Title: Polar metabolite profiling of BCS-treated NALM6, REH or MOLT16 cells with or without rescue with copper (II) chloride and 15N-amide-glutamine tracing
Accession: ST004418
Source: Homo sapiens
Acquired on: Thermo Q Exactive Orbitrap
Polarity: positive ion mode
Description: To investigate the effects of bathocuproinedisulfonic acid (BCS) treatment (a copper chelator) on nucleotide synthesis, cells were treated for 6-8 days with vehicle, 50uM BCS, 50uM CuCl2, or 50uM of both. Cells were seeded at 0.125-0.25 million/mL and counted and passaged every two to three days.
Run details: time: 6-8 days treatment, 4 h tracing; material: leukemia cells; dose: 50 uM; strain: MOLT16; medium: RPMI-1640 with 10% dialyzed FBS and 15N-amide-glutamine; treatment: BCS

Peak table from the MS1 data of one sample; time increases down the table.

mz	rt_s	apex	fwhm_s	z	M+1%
225.080	616	1.8e5	19	-	-
255.008	616	1.8e5	19	-	-
88.022	616	1.6e5	47	-	-
460.203	616	1.6e5	60	-	-
157.061	616	1.5e5	17	-	-
421.334	616	1.4e5	42	-	-
375.101	616	1.3e5	19	-	-
449.103	617	9.0e5	23	-	-
286.055	617	4.9e5	19	-	-
248.076	617	4.3e5	25	-	-
379.096	617	3.6e5	22	-	-
294.027	617	2.8e5	9	-	-
427.086	617	2.1e5	9	-	-
404.129	617	2.1e5	56	-	-
307.065	617	2.1e5	9	-	-
447.070	617	2.0e5	16	-	-
228.050	617	1.9e5	26	-	-
311.107	617	1.9e5	58	-	-
374.118	617	1.7e5	42	-	-
393.113	617	1.6e5	31	-	-
133.076	617	1.5e5	19	-	-
435.123	617	1.5e5	35	-	-
343.074	617	1.3e5	32	-	-
335.057	617	1.2e5	17	-	-
156.029	619	8.7e5	16	-	-
131.034	619	6.9e5	19	-	-
128.034	619	6.9e5	22	-	-
308.097	619	6.8e5	32	-	-
259.055	619	6.1e5	13	-	-
195.077	619	5.0e5	17	-	-
356.128	619	4.8e5	16	-	-
112.039	619	4.7e5	31	-	-
366.083	619	4.4e5	17	-	-
419.073	619	4.2e5	10	-	-
132.029	619	4.2e5	15	-	-
306.081	619	4.2e5	22	-	-
175.024	619	4.1e5	10	-	-
155.045	619	3.6e5	20	-	-
451.049	619	3.4e5	13	-	-
289.066	619	3.4e5	12	-	-
129.018	619	3.4e5	19	-	-
214.035	619	3.1e5	13	-	-
301.065	619	2.9e5	25	-	-
309.092	619	2.7e5	25	-	-
386.118	619	2.3e5	20	-	-
397.107	619	2.2e5	22	-	-
335.107	619	2.1e5	34	-	-
249.000	619	2.0e5	10	-	-
402.113	619	2.0e5	31	-	-
227.183	619	1.9e5	511	-	-
113.023	619	1.9e5	23	-	-
363.102	619	1.8e5	34	-	-
459.087	619	1.7e5	50	-	-
189.196	619	1.6e5	95	-	-
478.129	619	1.6e5	23	-	-
396.112	619	1.6e5	18	-	-
241.082	619	1.4e5	12	-	-
417.113	619	1.4e5	9	-	-
497.125	619	1.3e5	32	-	-
167.034	619	1.3e5	25	-	-
249.045	620	7.4e5	12	-	-
428.082	620	7.3e5	13	-	-
173.056	620	6.8e5	22	-	-
365.067	620	6.1e5	19	-	-
407.042	620	6.0e5	6	-	-
324.091	620	5.8e5	23	-	-
446.092	620	5.6e5	13	-	-
274.055	620	5.4e5	17	-	-
157.013	620	5.2e5	10	-	-
215.016	620	4.9e5	12	-	-
360.112	620	4.7e5	17	-	-
323.107	620	4.6e5	15	-	-
349.134	620	4.0e5	12	-	-
262.102	620	3.9e5	32	-	-
433.038	620	3.6e5	13	-	-
215.055	620	3.6e5	16	-	-
177.066	620	3.5e5	19	-	-
235.092	620	3.4e5	22	-	-
410.072	620	3.2e5	16	-	-
469.129	620	3.1e5	16	-	-
423.124	620	3.0e5	26	-	-
162.040	620	2.7e5	20	-	-
142.050	620	2.4e5	50	-	-
310.123	620	2.4e5	15	-	-
305.049	620	2.3e5	23	-	-
408.112	620	2.2e5	60	-	-
182.045	620	2.1e5	35	-	-
316.064	620	2.1e5	44	-	-
216.050	620	2.0e5	17	-	-
378.084	620	2.0e5	17	-	-
461.103	620	1.9e5	20	-	-
282.081	620	1.9e5	6	-	-
378.102	620	1.8e5	56	-	-
212.165	620	1.8e5	565	-	-
197.056	620	1.7e5	25	-	-
167.045	620	1.7e5	13	-	-
415.097	620	1.6e5	16	-	-
406.096	620	1.5e5	82	-	-
426.123	620	1.5e5	35	-	-
100.039	620	1.5e5	47	-	-
495.109	620	1.4e5	19	-	-
407.128	620	1.4e5	25	-	-
413.081	620	1.4e5	10	-	-
344.057	622	7.3e5	20	-	-
146.045	622	7.0e5	19	-	-
285.071	622	6.9e5	16	-	-
221.077	622	6.7e5	41	-	-
351.102	622	6.5e5	26	-	-
236.076	622	5.4e5	31	-	-
376.097	622	5.1e5	15	-	-
234.060	622	4.2e5	20	-	-
137.046	622	3.7e5	12	-	-
352.086	622	3.7e5	23	-	-
354.102	622	3.7e5	37	-	-
421.108	622	3.6e5	37	-	-
140.034	622	2.9e5	23	-	-
360.031	622	2.5e5	13	-	-
419.092	622	2.5e5	29	-	-
285.093	622	2.2e5	76	-	-
187.072	622	2.2e5	12	-	-
184.082	622	2.1e5	12	-	-
226.034	622	2.1e5	25	-	-
452.103	622	2.1e5	34	-	-
335.096	622	2.1e5	31	-	-
491.090	622	2.0e5	31	-	-
513.120	622	2.0e5	10	-	-
364.086	622	1.9e5	22	-	-
126.019	622	1.8e5	12	-	-
436.107	622	1.8e5	23	-	-
256.030	622	1.8e5	17	-	-
360.048	622	1.7e5	9	-	-
437.103	622	1.6e5	19	-	-
272.076	622	1.6e5	23	-	-
281.097	622	1.6e5	15	-	-
193.082	622	1.6e5	10	-	-
272.087	622	1.6e5	19	-	-
166.051	622	1.6e5	26	-	-
200.056	622	1.5e5	42	-	-
439.118	622	1.5e5	32	-	-
505.142	622	1.5e5	20	-	-
144.029	622	1.4e5	38	-	-
317.096	622	1.4e5	17	-	-
450.106	622	1.4e5	22	-	-
489.085	622	1.2e5	22	-	-
360.091	622	1.2e5	16	-	-
258.060	623	5.8e5	31	-	-
415.118	623	5.1e5	18	-	-
349.053	623	3.8e5	15	-	-
463.095	623	3.3e5	12	-	-
236.124	623	3.2e5	18	-	-
358.097	623	2.9e5	28	-	-
323.059	623	2.4e5	38	-	-
277.065	623	2.4e5	17	-	-
409.107	623	2.2e5	23	-	-
242.066	623	2.1e5	29	-	-
290.050	623	2.0e5	15	-	-
284.097	623	1.7e5	7	-	-
240.050	623	1.5e5	28	-	-
256.263	623	1.3e5	12	-	-
129.066	623	1.2e5	23	-	-
170.045	623	1.1e5	16	-	-
206.066	625	7.1e5	17	-	-
283.044	625	5.1e5	13	-	-
290.086	625	3.7e5	22	-	-
560.135	625	3.6e5	35	-	-
232.042	625	3.2e5	25	-	-
239.139	625	2.8e5	232	-	-
345.042	625	2.1e5	25	-	-
496.094	625	2.1e5	15	-	-
388.097	625	2.0e5	22	-	-
279.090	625	1.9e5	48	-	-
212.056	625	1.6e5	29	-	-
172.061	625	1.5e5	26	-	-
305.026	625	1.4e5	10	-	-
355.097	625	1.1e5	13	-	-
273.071	626	6.6e5	20	-	-
350.118	626	5.0e5	15	-	-
363.053	626	4.1e5	20	-	-
141.018	626	3.3e5	20	-	-
330.092	626	3.3e5	12	-	-
395.091	626	3.2e5	57	-	-
509.101	626	3.1e5	19	-	-
169.013	626	2.5e5	10	-	-
154.050	626	2.3e5	28	-	-
394.107	626	2.3e5	10	-	-
446.104	626	2.3e5	10	-	-
460.119	626	2.2e5	28	-	-
220.004	626	1.8e5	22	-	-
186.063	626	1.7e5	9	-	-
249.071	626	1.7e5	20	-	-
525.120	626	1.4e5	6	-	-
466.130	626	1.4e5	57	-	-
168.029	628	9.3e5	13	-	-
158.045	628	5.8e5	13	-	-
164.009	628	5.4e5	19	-	-
186.040	628	4.6e5	13	-	-
247.055	628	4.2e5	18	-	-
394.096	628	2.2e5	37	-	-
315.081	628	1.4e5	75	-	-
571.124	628	1.4e5	10	-	-
194.085	628	1.3e5	27	-	-
429.124	628	1.3e5	13	-	-
210.040	628	1.2e5	9	-	-
246.985	629	5.7e5	13	-	-
250.055	629	2.4e5	16	-	-
187.021	629	1.5e5	7	-	-
444.078	629	1.4e5	10	-	-
116.071	629	1.2e5	40	-	-
313.142	629	9.0e4	43	-	-
288.070	631	4.4e5	29	-	-
251.087	631	3.6e5	7	-	-
171.040	631	2.2e5	25	-	-
218.077	631	2.1e5	15	-	-
175.090	631	1.2e5	238	-	-
416.081	631	1.0e5	25	-	-
88.022	632	1.4e5	510	-	-
460.203	632	1.2e5	89	-	-
392.081	632	1.1e5	9	-	-
300.070	632	9.8e4	22	-	-
264.071	634	6.2e5	40	-	-
261.060	634	1.1e5	9	-	-
134.118	634	9.3e4	16	-	-
333.104	635	4.3e5	15	-	-
406.037	635	2.0e5	27	-	-
183.041	635	1.9e5	12	-	-
345.055	635	1.8e5	25	-	-
461.015	635	1.7e5	12	-	-
245.113	635	1.4e5	12	-	-
329.047	635	1.0e5	10	-	-
319.063	635	8.6e4	12	-	-
371.128	636	8.8e5	35	1	15
201.051	636	5.3e5	15	-	-
283.018	636	2.7e5	13	-	-
246.060	636	2.6e5	47	-	-
209.003	636	2.4e5	19	-	-
248.087	636	1.9e5	15	-	-
375.088	636	1.8e5	38	-	-
369.083	636	1.7e5	35	-	-
339.121	636	1.1e5	27	-	-
242.175	636	6.8e4	24	-	-
229.199	638	9.8e4	30	-	-
128.144	638	8.8e4	25	-	-
237.108	638	8.3e4	19	-	-
277.102	639	9.5e5	6	-	-
428.082	639	9.2e5	4	-	-
407.042	639	8.6e5	10	-	-
295.112	639	7.9e5	6	-	-
213.087	639	5.8e5	6	-	-
247.092	639	5.7e5	6	-	-
383.092	639	5.5e5	6	-	-
335.072	639	4.4e5	13	-	-
185.056	639	4.0e5	6	-	-
390.102	639	3.3e5	24	-	-
415.097	639	2.9e5	4	-	-
243.026	639	2.3e5	15	-	-
203.103	639	1.7e5	15	-	-
312.091	639	1.7e5	21	-	-
241.082	639	1.4e5	34	-	-
270.102	639	1.2e5	209	-	-
363.066	639	1.2e5	16	-	-
386.079	639	1.1e5	24	-	-
407.128	639	1.1e5	19	-	-
436.106	639	1.1e5	9	-	-
343.075	639	9.5e4	16	-	-
663.451	639	8.0e4	10	-	-
347.058	641	2.4e5	15	-	-
353.106	641	2.1e5	63	-	-
115.123	641	7.2e4	21	-	-
475.095	642	3.0e5	24	-	-
626.116	642	2.4e5	16	-	-
317.047	642	1.4e5	24	-	-
262.055	642	1.1e5	19	-	-
246.001	642	9.0e4	22	-	-
280.065	644	5.2e5	19	-	-
444.379	644	1.3e5	50	-	-
172.024	644	1.1e5	16	-	-
429.124	644	7.6e4	9	-	-
295.076	645	3.9e5	13	-	-
112.087	645	2.6e5	34	-	-
394.077	645	1.3e5	62	-	-
507.103	645	1.2e5	25	-	-
206.114	645	1.0e5	12	-	-
325.054	645	9.8e4	10	-	-
393.290	645	9.1e4	24	-	-
230.027	647	8.7e5	41	1	8
203.053	647	2.9e5	10	-	-
342.042	647	2.1e5	38	-	-
214.032	647	1.3e5	22	-	-
150.998	647	1.0e5	13	-	-
397.163	647	7.8e4	10	-	-
447.067	648	8.6e5	12	-	-
385.026	648	5.2e5	13	-	-
324.058	648	3.7e5	13	-	-
531.158	648	3.3e5	18	1	26
289.066	648	3.2e5	16	-	-
517.130	648	3.0e5	37	-	-
448.063	648	2.3e5	13	-	-
325.063	648	1.5e5	22	-	-
447.135	648	1.4e5	24	-	-
489.099	648	1.4e5	32	-	-
146.165	648	1.3e5	40	-	-
346.039	648	1.3e5	6	-	-
558.119	648	1.2e5	21	-	-
307.025	648	9.8e4	6	-	-
112.051	648	9.1e4	10	-	-
158.165	648	7.7e4	25	-	-
430.108	650	6.5e5	30	1	19
360.053	650	3.5e5	22	-	-
598.000	650	3.5e5	27	1	30
279.081	650	2.0e5	27	-	-
474.099	650	1.7e5	16	-	-
376.133	650	1.7e5	98	-	-
346.075	650	1.6e5	34	-	-
311.050	650	1.3e5	19	-	-
418.108	650	1.3e5	34	-	-
234.077	650	1.2e5	25	-	-
391.035	650	1.1e5	12	-	-
504.966	650	8.9e4	12	-	-
461.358	650	8.4e4	16	-	-
273.036	651	7.0e5	18	-	-
95.060	651	6.0e5	34	-	-
392.128	651	1.9e5	16	-	-
716.120	651	1.1e5	19	-	-
489.084	653	9.0e5	15	1	20
313.028	653	2.1e5	16	-	-
161.056	653	1.2e5	22	-	-
277.054	653	1.0e5	13	-	-
205.082	653	9.9e4	16	-	-
472.130	653	9.2e4	25	-	-
318.092	654	7.1e5	18	1	11
318.080	654	5.5e5	16	-	-
362.068	654	5.0e5	12	-	-
476.115	654	2.2e5	18	-	-
388.047	654	1.5e5	28	-	-
467.100	654	1.1e5	9	-	-
281.037	656	1.1e5	18	-	-
370.037	656	9.6e4	7	-	-
322.112	656	7.3e4	12	-	-
484.129	657	4.4e5	19	-	-
243.060	657	1.7e5	28	-	-
350.089	657	1.3e5	28	-	-
326.047	657	9.7e4	19	-	-
184.181	657	7.4e4	15	-	-
136.062	659	7.8e5	62	-	-
389.079	659	5.7e5	21	1	17
288.082	659	2.0e5	16	-	-
190.050	659	1.3e5	503	-	-
385.037	659	1.3e5	10	-	-
307.065	659	7.8e4	10	-	-
274.055	660	3.0e5	19	-	-
376.097	660	2.9e5	21	-	-
385.086	660	2.3e5	19	-	-
333.093	660	2.0e5	26	-	-
182.045	660	8.0e4	25	-	-
331.076	662	8.7e5	31	1	13
229.045	662	7.4e5	12	-	-
338.071	662	5.8e5	37	-	-
282.081	662	2.6e5	21	-	-
365.100	662	2.2e5	37	-	-
292.065	662	1.9e5	35	-	-
328.076	662	1.2e5	29	-	-
380.081	662	1.1e5	68	-	-
302.049	662	1.1e5	50	-	-
254.086	662	9.2e4	22	-	-
253.045	662	8.0e4	7	-	-
396.112	662	8.0e4	10	-	-
288.195	662	7.3e4	15	-	-
232.081	663	9.0e5	26	1	14
366.101	663	3.7e5	19	-	-
259.055	663	3.3e5	16	-	-
627.946	663	2.6e5	16	-	-
310.076	663	2.5e5	77	-	-
286.055	663	2.5e5	20	-	-
336.103	663	2.3e5	32	-	-
167.034	663	1.2e5	37	-	-
251.185	663	1.1e5	458	-	-
450.136	663	1.1e5	21	-	-
335.059	663	1.0e5	13	-	-
746.096	663	9.8e4	10	-	-
312.091	663	9.2e4	32	-	-
338.341	663	8.7e4	19	-	-
436.106	663	8.1e4	32	-	-
260.076	665	6.2e5	16	-	-
759.969	665	4.5e5	18	-	-
251.095	665	3.8e5	22	-	-
461.103	665	3.3e5	15	-	-
589.043	665	3.2e5	19	-	-
308.060	665	2.3e5	19	-	-
753.964	665	2.3e5	16	-	-
242.066	665	2.0e5	15	-	-
424.108	665	2.0e5	29	-	-
97.029	665	1.8e5	15	-	-
222.061	665	1.7e5	21	-	-
175.072	665	1.7e5	13	-	-
343.038	665	1.6e5	20	-	-
896.060	665	1.3e5	10	-	-
97.991	665	1.1e5	32	-	-
330.043	665	1.1e5	19	-	-
398.091	665	1.1e5	15	-	-
200.056	665	1.1e5	23	-	-
